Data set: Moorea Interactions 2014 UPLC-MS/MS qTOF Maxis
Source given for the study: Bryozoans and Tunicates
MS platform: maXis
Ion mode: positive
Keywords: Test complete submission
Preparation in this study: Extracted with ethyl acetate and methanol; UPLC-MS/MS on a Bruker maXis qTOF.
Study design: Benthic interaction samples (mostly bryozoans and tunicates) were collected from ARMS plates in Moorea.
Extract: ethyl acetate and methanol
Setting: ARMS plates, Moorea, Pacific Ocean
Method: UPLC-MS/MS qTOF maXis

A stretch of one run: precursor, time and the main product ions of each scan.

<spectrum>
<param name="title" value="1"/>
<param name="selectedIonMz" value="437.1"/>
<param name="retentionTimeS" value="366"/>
<Mz>266.2 437.1 147.0 282.2 406.9 379.2 269.0 335.1 304.2 317.1 323.1 333.5 353.1 420.2</Mz>
<RelativeIntensity>1.00 0.22 0.19 0.17 0.17 0.17 0.16 0.15 0.15 0.15 0.15 0.15 0.15 0.14</RelativeIntensity>
</spectrum>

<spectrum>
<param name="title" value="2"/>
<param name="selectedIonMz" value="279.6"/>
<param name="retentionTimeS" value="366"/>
<Mz>138.5 129.5 125.0 250.2 111.5 184.0 149.0 163.9 178.9 182.1 185.0 136.9 131.8 154.9</Mz>
<RelativeIntensity>1.00 0.52 0.43 0.35 0.35 0.34 0.32 0.30 0.30 0.30 0.30 0.29 0.29 0.29</RelativeIntensity>
</spectrum>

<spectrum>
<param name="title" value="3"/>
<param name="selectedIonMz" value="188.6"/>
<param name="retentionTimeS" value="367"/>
<Mz>165.6 147.6 156.6 136.0 157.0 134.9 165.0 169.0 100.9 127.9 137.9 77.1 156.0 84.7</Mz>
<RelativeIntensity>1.00 0.61 0.58 0.57 0.51 0.47 0.46 0.45 0.40 0.40 0.38 0.33 0.33 0.29</RelativeIntensity>
</spectrum>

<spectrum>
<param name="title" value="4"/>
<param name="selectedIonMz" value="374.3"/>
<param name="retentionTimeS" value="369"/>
<Mz>374.3 312.3 313.3 73.0 280.5 287.2 102.1 103.6 374.2 255.2 356.3 240.9 285.1 303.5</Mz>
<RelativeIntensity>1.00 0.94 0.36 0.22 0.16 0.16 0.16 0.16 0.16 0.15 0.15 0.15 0.15 0.14</RelativeIntensity>
</spectrum>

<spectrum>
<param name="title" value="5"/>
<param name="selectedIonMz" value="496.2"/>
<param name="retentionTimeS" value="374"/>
<Mz>184.0 236.1 104.1 155.8 313.5 211.9 385.1 282.4 219.4 351.1 121.1 412.3 69.3 52.8</Mz>
<RelativeIntensity>1.00 0.17 0.16 0.12 0.12 0.11 0.11 0.10 0.10 0.10 0.10 0.09 0.09 0.09</RelativeIntensity>
</spectrum>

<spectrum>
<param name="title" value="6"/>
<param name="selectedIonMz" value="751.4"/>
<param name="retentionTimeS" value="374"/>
<Mz>184.0 185.0 66.9 134.9 409.9 183.8 209.0 361.2 659.5 119.7 350.1 437.1 620.1 117.2</Mz>
<RelativeIntensity>1.00 0.22 0.18 0.14 0.14 0.13 0.13 0.13 0.13 0.13 0.12 0.12 0.12 0.12</RelativeIntensity>
</spectrum>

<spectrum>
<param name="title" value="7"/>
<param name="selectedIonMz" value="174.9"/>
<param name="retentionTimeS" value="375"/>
<Mz>138.9 174.9 116.9 122.9 146.0 119.0 157.9 140.9 156.9 118.9 133.0 166.5 130.6</Mz>
<RelativeIntensity>1.00 0.85 0.60 0.29 0.27 0.27 0.26 0.24 0.23 0.19 0.19 0.13 0.03</RelativeIntensity>
</spectrum>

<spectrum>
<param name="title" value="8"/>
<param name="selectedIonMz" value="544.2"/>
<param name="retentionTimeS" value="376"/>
<Mz>146.9 339.2 184.0 485.1 451.0 339.4 395.4 483.2 486.2 210.9 328.3 320.9 106.7 149.0</Mz>
<RelativeIntensity>1.00 0.65 0.54 0.48 0.44 0.37 0.34 0.33 0.32 0.32 0.32 0.31 0.30 0.29</RelativeIntensity>
</spectrum>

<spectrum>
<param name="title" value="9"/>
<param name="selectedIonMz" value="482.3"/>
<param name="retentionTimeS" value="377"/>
<Mz>104.1 184.0 99.0 339.2 359.9 185.0 310.7 173.0 312.6 371.1 435.1 138.5 267.7 340.2</Mz>
<RelativeIntensity>1.00 0.69 0.33 0.29 0.29 0.28 0.26 0.25 0.25 0.25 0.24 0.23 0.22 0.22</RelativeIntensity>
</spectrum>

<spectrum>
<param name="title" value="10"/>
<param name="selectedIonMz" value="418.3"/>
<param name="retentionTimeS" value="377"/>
<Mz>418.3 356.3 138.2 141.0 201.1 261.1 326.8 201.0 266.0 312.3 181.1 210.9 348.8 288.1</Mz>
<RelativeIntensity>1.00 0.66 0.41 0.39 0.35 0.35 0.33 0.32 0.31 0.31 0.29 0.29 0.29 0.29</RelativeIntensity>
</spectrum>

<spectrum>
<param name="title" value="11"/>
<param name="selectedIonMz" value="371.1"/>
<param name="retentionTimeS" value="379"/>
<Mz>312.3 356.3 102.1 268.2 146.1 106.5 125.0 325.1 270.2 87.9 294.2 94.0 127.0 312.2</Mz>
<RelativeIntensity>1.00 0.10 0.08 0.07 0.06 0.06 0.05 0.05 0.04 0.04 0.04 0.04 0.04 0.04</RelativeIntensity>
</spectrum>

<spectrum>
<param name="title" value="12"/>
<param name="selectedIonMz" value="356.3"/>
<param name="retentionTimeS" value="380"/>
<Mz>356.3 338.3 356.4 272.2 230.9 244.8 121.9 256.9 156.8 120.9 157.1 184.2 262.9 258.9</Mz>
<RelativeIntensity>1.00 0.21 0.17 0.15 0.15 0.15 0.14 0.14 0.13 0.13 0.13 0.13 0.13 0.13</RelativeIntensity>
</spectrum>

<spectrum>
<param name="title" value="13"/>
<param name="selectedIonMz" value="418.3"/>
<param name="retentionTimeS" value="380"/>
<Mz>312.3 418.3 356.3 294.3 146.1 132.1 241.6 138.5 313.3 273.3 357.3 154.6 245.2 127.6</Mz>
<RelativeIntensity>1.00 0.88 0.65 0.24 0.24 0.22 0.21 0.21 0.19 0.17 0.17 0.16 0.16 0.16</RelativeIntensity>
</spectrum>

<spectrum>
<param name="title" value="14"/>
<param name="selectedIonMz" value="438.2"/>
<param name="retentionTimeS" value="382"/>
<Mz>266.2 284.2 285.2 371.1 399.4 64.1 252.9 334.9 438.3 160.0 267.2 310.3 275.1 130.4</Mz>
<RelativeIntensity>1.00 0.65 0.19 0.18 0.17 0.16 0.16 0.16 0.16 0.16 0.15 0.15 0.15 0.14</RelativeIntensity>
</spectrum>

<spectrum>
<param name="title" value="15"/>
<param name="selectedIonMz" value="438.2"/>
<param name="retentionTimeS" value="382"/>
<Mz>266.2 267.2 438.2 284.2 417.1 224.9 252.6 198.0 318.0 159.0 218.6 193.1 114.1 363.9</Mz>
<RelativeIntensity>1.00 0.43 0.24 0.22 0.21 0.17 0.17 0.17 0.16 0.16 0.16 0.15 0.15 0.15</RelativeIntensity>
</spectrum>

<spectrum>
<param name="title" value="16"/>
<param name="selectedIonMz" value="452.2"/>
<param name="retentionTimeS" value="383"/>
<Mz>280.2 298.2 281.2 341.1 299.9 150.0 390.3 351.1 273.8 210.1 414.0 370.3 168.1 300.3</Mz>
<RelativeIntensity>1.00 0.74 0.45 0.36 0.31 0.30 0.29 0.28 0.26 0.25 0.25 0.24 0.24 0.24</RelativeIntensity>
</spectrum>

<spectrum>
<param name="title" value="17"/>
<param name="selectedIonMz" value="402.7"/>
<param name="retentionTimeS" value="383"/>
<Mz>400.3 402.3 341.1 340.3 282.2 247.4 373.1 401.1 317.6 161.2 246.4 402.7 222.4 297.0</Mz>
<RelativeIntensity>1.00 0.57 0.54 0.22 0.17 0.16 0.16 0.16 0.16 0.16 0.16 0.16 0.15 0.15</RelativeIntensity>
</spectrum>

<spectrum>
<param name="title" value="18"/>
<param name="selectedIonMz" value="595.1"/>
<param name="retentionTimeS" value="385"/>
<Mz>146.9 595.1 409.2 468.2 147.0 185.9 533.1 259.1 264.9 490.2 397.0 455.2 498.9 341.6</Mz>
<RelativeIntensity>1.00 0.53 0.50 0.47 0.44 0.42 0.42 0.41 0.41 0.41 0.40 0.38 0.38 0.37</RelativeIntensity>
</spectrum>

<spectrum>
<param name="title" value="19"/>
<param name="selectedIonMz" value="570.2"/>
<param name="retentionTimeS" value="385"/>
<Mz>184.0 361.8 263.0 185.0 239.2 288.2 181.1 194.1 87.7 81.8 357.7 524.0 104.1 146.9</Mz>
<RelativeIntensity>1.00 0.14 0.11 0.11 0.11 0.11 0.10 0.10 0.10 0.10 0.10 0.09 0.09 0.09</RelativeIntensity>
</spectrum>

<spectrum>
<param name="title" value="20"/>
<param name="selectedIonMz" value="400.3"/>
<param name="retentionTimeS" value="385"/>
<Mz>338.3 339.3 340.3 400.3 258.1 339.3 383.3 166.0 180.8 110.9 125.0 280.9 230.0 342.1</Mz>
<RelativeIntensity>1.00 0.50 0.36 0.35 0.19 0.17 0.16 0.15 0.15 0.15 0.15 0.15 0.14 0.14</RelativeIntensity>
</spectrum>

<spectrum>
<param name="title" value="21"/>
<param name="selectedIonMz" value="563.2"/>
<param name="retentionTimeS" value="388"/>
<Mz>563.2 184.0 325.5 264.0 293.1 75.7 104.1 120.9 416.1 411.7 408.7 476.1 259.0 381.2</Mz>
<RelativeIntensity>1.00 0.69 0.43 0.42 0.42 0.41 0.40 0.39 0.38 0.37 0.35 0.35 0.35 0.35</RelativeIntensity>
</spectrum>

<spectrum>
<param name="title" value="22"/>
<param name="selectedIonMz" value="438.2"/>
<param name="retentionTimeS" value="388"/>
<Mz>266.2 267.2 284.2 420.2 155.0 184.0 285.2 364.2 177.5 250.9 95.1 263.0 187.1 107.6</Mz>
<RelativeIntensity>1.00 0.20 0.18 0.07 0.06 0.05 0.05 0.05 0.05 0.05 0.04 0.04 0.04 0.04</RelativeIntensity>
</spectrum>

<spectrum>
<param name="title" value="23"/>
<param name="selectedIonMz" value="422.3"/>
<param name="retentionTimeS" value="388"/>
<Mz>422.3 378.3 420.7 161.1 135.0 314.1 152.8 245.0 357.3 255.2 323.1 262.6 273.5 420.3</Mz>
<RelativeIntensity>1.00 0.16 0.13 0.13 0.13 0.12 0.12 0.11 0.11 0.11 0.11 0.10 0.10 0.10</RelativeIntensity>
</spectrum>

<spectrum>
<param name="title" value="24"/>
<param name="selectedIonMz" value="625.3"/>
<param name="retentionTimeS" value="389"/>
<Mz>625.3 289.1 586.6 301.1 476.7 215.1 357.1 292.8 502.0 466.7 619.0 188.3 392.4 554.8</Mz>
<RelativeIntensity>1.00 0.20 0.18 0.17 0.16 0.14 0.13 0.13 0.13 0.13 0.13 0.12 0.12 0.12</RelativeIntensity>
</spectrum>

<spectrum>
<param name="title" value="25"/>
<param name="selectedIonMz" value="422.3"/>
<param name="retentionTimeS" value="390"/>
<Mz>422.3 383.1 357.3 272.2 60.2 246.1 267.0 311.1 335.1 205.0 245.5 403.3 244.7 273.6</Mz>
<RelativeIntensity>1.00 0.11 0.09 0.08 0.07 0.07 0.07 0.07 0.07 0.07 0.07 0.07 0.07 0.07</RelativeIntensity>
</spectrum>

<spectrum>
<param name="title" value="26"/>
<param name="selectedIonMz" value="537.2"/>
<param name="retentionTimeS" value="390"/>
<Mz>537.2 184.0 490.2 537.3 305.4 465.1 357.5 395.4 534.2 372.8 411.8 419.1 184.1 406.1</Mz>
<RelativeIntensity>1.00 0.20 0.20 0.19 0.19 0.18 0.18 0.17 0.16 0.16 0.16 0.14 0.14 0.13</RelativeIntensity>
</spectrum>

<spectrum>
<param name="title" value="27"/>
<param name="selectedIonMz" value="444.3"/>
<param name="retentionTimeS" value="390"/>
<Mz>444.3 382.3 383.3 338.3 132.1 160.0 107.6 247.4 280.1 233.1 274.0 337.1 381.1 231.1</Mz>
<RelativeIntensity>1.00 0.56 0.38 0.16 0.16 0.15 0.15 0.14 0.14 0.12 0.12 0.12 0.12 0.11</RelativeIntensity>
</spectrum>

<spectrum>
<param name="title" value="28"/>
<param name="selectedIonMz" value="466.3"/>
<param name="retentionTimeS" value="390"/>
<Mz>466.3 419.1 401.1 156.0 297.9 304.4 254.2 135.0 384.9 99.0 349.8 239.1 312.3 107.9</Mz>
<RelativeIntensity>1.00 0.39 0.26 0.23 0.23 0.22 0.22 0.18 0.18 0.17 0.17 0.16 0.16 0.16</RelativeIntensity>
</spectrum>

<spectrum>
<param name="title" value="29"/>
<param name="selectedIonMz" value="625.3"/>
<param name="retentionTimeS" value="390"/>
<Mz>625.3 435.1 444.2 341.2 311.1 482.7 180.1 415.6 193.1 175.1 366.2 438.2 574.1 247.0</Mz>
<RelativeIntensity>1.00 0.31 0.28 0.27 0.27 0.27 0.26 0.25 0.25 0.23 0.23 0.23 0.22 0.22</RelativeIntensity>
</spectrum>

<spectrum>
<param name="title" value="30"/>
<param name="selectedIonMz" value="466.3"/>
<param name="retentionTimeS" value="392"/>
<Mz>466.3 419.1 365.1 268.1 335.8 293.8 463.2 352.7 463.2 466.3 466.4 312.1 329.0 345.1</Mz>
<RelativeIntensity>1.00 0.43 0.41 0.31 0.30 0.28 0.28 0.27 0.26 0.26 0.26 0.25 0.25 0.25</RelativeIntensity>
</spectrum>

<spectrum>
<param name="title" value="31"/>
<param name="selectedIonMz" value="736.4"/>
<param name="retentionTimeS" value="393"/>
<Mz>184.0 360.2 185.0 359.2 378.2 281.1 359.3 216.3 301.1 378.3 293.2 361.2 71.3 75.2</Mz>
<RelativeIntensity>1.00 0.68 0.56 0.50 0.42 0.42 0.40 0.37 0.35 0.34 0.32 0.30 0.28 0.28</RelativeIntensity>
</spectrum>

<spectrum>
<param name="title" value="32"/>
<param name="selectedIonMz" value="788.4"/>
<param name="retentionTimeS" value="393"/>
<Mz>184.0 556.7 788.4 111.1 731.3 730.3 466.7 388.2 593.0 640.6 667.0 104.1 291.2 706.6</Mz>
<RelativeIntensity>1.00 0.26 0.24 0.24 0.23 0.22 0.22 0.19 0.17 0.17 0.17 0.16 0.16 0.16</RelativeIntensity>
</spectrum>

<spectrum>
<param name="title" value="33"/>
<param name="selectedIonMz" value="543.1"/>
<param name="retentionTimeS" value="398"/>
<Mz>139.0 543.1 339.4 438.8 304.1 326.2 395.4 159.0 385.4 245.5 431.1 209.6 374.5 386.4</Mz>
<RelativeIntensity>1.00 0.92 0.85 0.81 0.72 0.71 0.69 0.67 0.67 0.65 0.65 0.64 0.64 0.64</RelativeIntensity>
</spectrum>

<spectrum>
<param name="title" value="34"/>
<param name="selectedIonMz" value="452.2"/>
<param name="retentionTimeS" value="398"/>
<Mz>280.2 281.2 298.2 299.2 434.2 391.7 378.2 285.1 382.3 155.0 240.0 309.1 371.6 149.0</Mz>
<RelativeIntensity>1.00 0.31 0.21 0.19 0.10 0.09 0.09 0.08 0.08 0.08 0.08 0.08 0.08 0.08</RelativeIntensity>
</spectrum>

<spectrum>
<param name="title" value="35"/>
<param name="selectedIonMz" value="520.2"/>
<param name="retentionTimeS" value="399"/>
<Mz>184.0 459.2 339.4 433.2 120.1 104.1 360.1 271.5 453.4 155.1 271.8 308.0 386.4 415.2</Mz>
<RelativeIntensity>1.00 0.79 0.66 0.66 0.59 0.52 0.52 0.50 0.49 0.46 0.45 0.44 0.43 0.43</RelativeIntensity>
</spectrum>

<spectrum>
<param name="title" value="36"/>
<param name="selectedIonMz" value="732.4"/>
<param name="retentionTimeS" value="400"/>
<Mz>184.0 359.2 185.0 413.2 595.4 732.4 72.8 450.1 171.1 365.1 187.1 276.6 125.0 409.1</Mz>
<RelativeIntensity>1.00 0.52 0.19 0.13 0.13 0.13 0.13 0.13 0.12 0.11 0.11 0.11 0.11 0.11</RelativeIntensity>
</spectrum>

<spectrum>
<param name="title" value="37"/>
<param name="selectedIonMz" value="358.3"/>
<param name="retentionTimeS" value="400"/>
<Mz>358.3 356.3 233.8 305.2 184.0 106.0 232.9 282.5 210.5 214.9 155.9 201.0 290.8 139.0</Mz>
<RelativeIntensity>1.00 0.66 0.47 0.47 0.45 0.44 0.44 0.42 0.39 0.39 0.38 0.38 0.36 0.35</RelativeIntensity>
</spectrum>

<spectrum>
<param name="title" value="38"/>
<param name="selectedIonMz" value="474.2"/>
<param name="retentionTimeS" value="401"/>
<Mz>431.2 177.0 432.2 146.0 413.1 234.1 120.9 280.2 465.1 313.1 173.0 235.1 431.3 198.9</Mz>
<RelativeIntensity>1.00 0.83 0.36 0.24 0.22 0.18 0.18 0.17 0.17 0.15 0.15 0.15 0.15 0.15</RelativeIntensity>
</spectrum>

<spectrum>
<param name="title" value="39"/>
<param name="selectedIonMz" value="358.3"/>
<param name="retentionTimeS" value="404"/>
<Mz>358.3 340.3 356.3 115.1 180.9 342.3 106.1 232.9 302.2 255.3 98.0 149.5 296.2 338.3</Mz>
<RelativeIntensity>1.00 0.97 0.63 0.61 0.54 0.52 0.51 0.51 0.50 0.44 0.43 0.43 0.43 0.43</RelativeIntensity>
</spectrum>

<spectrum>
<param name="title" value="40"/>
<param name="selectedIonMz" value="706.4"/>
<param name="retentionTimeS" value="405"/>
<Mz>184.0 110.5 51.6 118.2 236.9 339.2 562.5 401.8 551.7 241.1 593.2 519.3 629.2 152.2</Mz>
<RelativeIntensity>1.00 0.21 0.20 0.20 0.20 0.18 0.18 0.17 0.17 0.16 0.16 0.16 0.16 0.15</RelativeIntensity>
</spectrum>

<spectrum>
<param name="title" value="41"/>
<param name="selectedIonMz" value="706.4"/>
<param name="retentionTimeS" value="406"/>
<Mz>184.0 109.1 193.7 706.4 606.3 195.0 189.1 474.2 125.3 140.2 153.5 283.1 586.6 62.5</Mz>
<RelativeIntensity>1.00 0.19 0.18 0.18 0.17 0.17 0.16 0.16 0.16 0.16 0.15 0.15 0.15 0.14</RelativeIntensity>
</spectrum>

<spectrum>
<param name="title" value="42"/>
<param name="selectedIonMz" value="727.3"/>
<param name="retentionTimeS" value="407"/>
<Mz>727.3 184.0 361.2 448.1 146.1 80.5 396.2 181.0 133.1 382.5 335.0 583.4 158.9 274.2</Mz>
<RelativeIntensity>1.00 0.82 0.46 0.35 0.34 0.30 0.30 0.29 0.29 0.29 0.28 0.28 0.27 0.27</RelativeIntensity>
</spectrum>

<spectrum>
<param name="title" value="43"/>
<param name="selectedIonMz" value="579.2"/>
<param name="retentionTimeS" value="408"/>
<Mz>301.1 302.1 104.1 282.6 335.1 122.6 211.1 184.0 185.0 293.1 309.1 263.1 302.2 489.1</Mz>
<RelativeIntensity>1.00 0.51 0.51 0.33 0.31 0.30 0.30 0.28 0.28 0.28 0.28 0.26 0.25 0.25</RelativeIntensity>
</spectrum>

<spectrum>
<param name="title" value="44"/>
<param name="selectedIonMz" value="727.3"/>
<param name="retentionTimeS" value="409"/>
<Mz>184.0 727.3 546.3 294.8 395.2 185.0 414.2 204.1 519.3 659.1 157.1 244.2 565.6 116.5</Mz>
<RelativeIntensity>1.00 0.72 0.44 0.36 0.35 0.35 0.33 0.32 0.31 0.30 0.29 0.29 0.28 0.27</RelativeIntensity>
</spectrum>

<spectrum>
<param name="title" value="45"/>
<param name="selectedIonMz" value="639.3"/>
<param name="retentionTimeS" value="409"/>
<Mz>639.3 282.1 132.7 474.2 619.6 107.0 418.2 221.1 324.0 180.0 581.1 613.0 319.1 312.9</Mz>
<RelativeIntensity>1.00 0.34 0.34 0.31 0.30 0.28 0.28 0.27 0.27 0.27 0.27 0.26 0.25 0.24</RelativeIntensity>
</spectrum>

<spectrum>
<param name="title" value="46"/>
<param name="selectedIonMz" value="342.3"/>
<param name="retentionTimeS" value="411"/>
<Mz>342.3 230.2 174.2 258.8 342.6 108.5 259.9 264.8 172.4 254.8 191.1 164.1 197.3 202.1</Mz>
<RelativeIntensity>1.00 0.28 0.19 0.18 0.18 0.18 0.18 0.18 0.17 0.17 0.16 0.16 0.16 0.16</RelativeIntensity>
</spectrum>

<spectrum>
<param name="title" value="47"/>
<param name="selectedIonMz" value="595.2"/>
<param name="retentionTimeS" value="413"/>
<Mz>595.2 352.2 215.1 534.7 264.1 185.1 451.2 469.2 133.5 575.0 415.2 552.1 322.1 595.1</Mz>
<RelativeIntensity>1.00 0.45 0.37 0.36 0.34 0.32 0.31 0.31 0.30 0.29 0.28 0.28 0.27 0.27</RelativeIntensity>
</spectrum>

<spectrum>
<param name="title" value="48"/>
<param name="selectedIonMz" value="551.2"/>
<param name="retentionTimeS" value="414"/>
<Mz>551.2 522.1 185.0 70.0 173.1 359.6 360.1 395.7 184.0 124.5 293.1 551.4 542.9 469.1</Mz>
<RelativeIntensity>1.00 0.14 0.13 0.13 0.12 0.12 0.12 0.12 0.12 0.11 0.11 0.11 0.11 0.11</RelativeIntensity>
</spectrum>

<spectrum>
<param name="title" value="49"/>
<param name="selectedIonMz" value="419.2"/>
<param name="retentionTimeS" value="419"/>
<Mz>419.2 129.1 339.8 144.5 121.0 125.0 284.7 241.1 299.0 325.1 168.8 324.9 97.1 142.0</Mz>
<RelativeIntensity>1.00 0.30 0.28 0.25 0.23 0.23 0.23 0.23 0.22 0.22 0.21 0.21 0.21 0.21</RelativeIntensity>
</spectrum>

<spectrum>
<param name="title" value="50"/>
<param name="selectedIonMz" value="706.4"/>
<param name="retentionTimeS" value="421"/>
<Mz>184.0 185.0 295.1 189.0 278.3 69.8 149.7 136.0 276.1 460.8 595.6 47.7 554.0 587.2</Mz>
<RelativeIntensity>1.00 0.21 0.17 0.16 0.15 0.14 0.14 0.13 0.13 0.13 0.13 0.13 0.12 0.12</RelativeIntensity>
</spectrum>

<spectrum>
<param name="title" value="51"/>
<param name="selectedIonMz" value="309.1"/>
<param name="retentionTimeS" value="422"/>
<Mz>137.0 107.0 160.9 119.1 155.0 293.1 165.0 242.9 128.9 125.0 99.0 201.0 121.1 136.9</Mz>
<RelativeIntensity>1.00 0.52 0.51 0.48 0.48 0.47 0.42 0.42 0.41 0.38 0.37 0.37 0.34 0.34</RelativeIntensity>
</spectrum>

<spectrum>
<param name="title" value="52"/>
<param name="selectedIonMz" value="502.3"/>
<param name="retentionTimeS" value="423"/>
<Mz>200.2 201.2 502.3 293.1 349.5 121.8 317.2 105.8 235.1 342.2 149.1 386.8 502.3 270.6</Mz>
<RelativeIntensity>1.00 0.77 0.46 0.43 0.38 0.36 0.36 0.33 0.33 0.33 0.32 0.32 0.32 0.31</RelativeIntensity>
</spectrum>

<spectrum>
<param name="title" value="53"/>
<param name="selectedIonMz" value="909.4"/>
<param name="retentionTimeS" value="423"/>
<Mz>639.3 640.3 344.3 451.1 283.0 147.0 278.1 205.0 126.6 205.6 573.7 780.7 779.4 168.0</Mz>
<RelativeIntensity>1.00 0.74 0.38 0.38 0.36 0.34 0.32 0.31 0.30 0.29 0.29 0.29 0.27 0.26</RelativeIntensity>
</spectrum>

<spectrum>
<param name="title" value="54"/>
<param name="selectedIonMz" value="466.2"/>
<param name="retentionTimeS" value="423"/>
<Mz>294.2 386.2 463.2 285.1 312.3 375.1 351.8 294.3 240.6 183.0 317.1 464.2 301.0 343.1</Mz>
<RelativeIntensity>1.00 0.31 0.29 0.27 0.26 0.26 0.25 0.25 0.24 0.24 0.24 0.24 0.23 0.23</RelativeIntensity>
</spectrum>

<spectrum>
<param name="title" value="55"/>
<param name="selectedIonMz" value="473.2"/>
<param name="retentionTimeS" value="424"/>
<Mz>473.2 369.1 473.3 283.1 387.6 471.2 162.0 207.0 391.2 46.7 160.0 345.1 425.7 362.1</Mz>
<RelativeIntensity>1.00 0.17 0.16 0.15 0.15 0.15 0.13 0.12 0.12 0.12 0.12 0.12 0.12 0.11</RelativeIntensity>
</spectrum>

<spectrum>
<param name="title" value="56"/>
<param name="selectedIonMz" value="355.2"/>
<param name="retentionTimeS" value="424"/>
<Mz>355.2 175.7 219.9 61.3 167.0 136.1 106.1 355.3 155.1 220.0 111.5 74.1 305.8 324.2</Mz>
<RelativeIntensity>1.00 0.65 0.59 0.56 0.56 0.45 0.44 0.44 0.42 0.41 0.39 0.37 0.35 0.34</RelativeIntensity>
</spectrum>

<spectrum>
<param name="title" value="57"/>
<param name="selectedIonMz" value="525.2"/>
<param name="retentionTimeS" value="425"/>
<Mz>525.2 133.1 456.2 340.1 385.9 409.2 454.2 478.2 480.9 259.1 353.3 138.0 305.0 392.6</Mz>
<RelativeIntensity>1.00 0.60 0.59 0.56 0.56 0.55 0.54 0.53 0.53 0.51 0.51 0.49 0.48 0.47</RelativeIntensity>
</spectrum>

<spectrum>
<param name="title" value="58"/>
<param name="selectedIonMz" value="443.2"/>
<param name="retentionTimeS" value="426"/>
<Mz>443.2 208.1 325.2 326.9 147.5 181.1 250.6 206.1 252.6 253.6 345.1 443.1 410.7 378.5</Mz>
<RelativeIntensity>1.00 0.28 0.28 0.28 0.27 0.27 0.26 0.26 0.25 0.25 0.25 0.25 0.24 0.24</RelativeIntensity>
</spectrum>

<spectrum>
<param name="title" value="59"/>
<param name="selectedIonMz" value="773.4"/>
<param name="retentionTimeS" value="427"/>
<Mz>184.0 773.4 106.0 196.0 714.3 366.1 590.4 112.7 568.7 629.4 141.1 465.2 553.2 566.8</Mz>
<RelativeIntensity>1.00 0.56 0.34 0.33 0.32 0.30 0.30 0.30 0.30 0.29 0.28 0.28 0.27 0.27</RelativeIntensity>
</spectrum>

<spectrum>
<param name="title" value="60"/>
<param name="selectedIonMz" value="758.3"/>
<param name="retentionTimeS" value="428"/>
<Mz>185.0 184.0 140.8 164.0 715.3 586.6 758.3 337.2 515.1 550.2 479.2 716.3 429.0 385.1</Mz>
<RelativeIntensity>1.00 0.95 0.51 0.50 0.49 0.46 0.43 0.43 0.42 0.42 0.39 0.39 0.38 0.37</RelativeIntensity>
</spectrum>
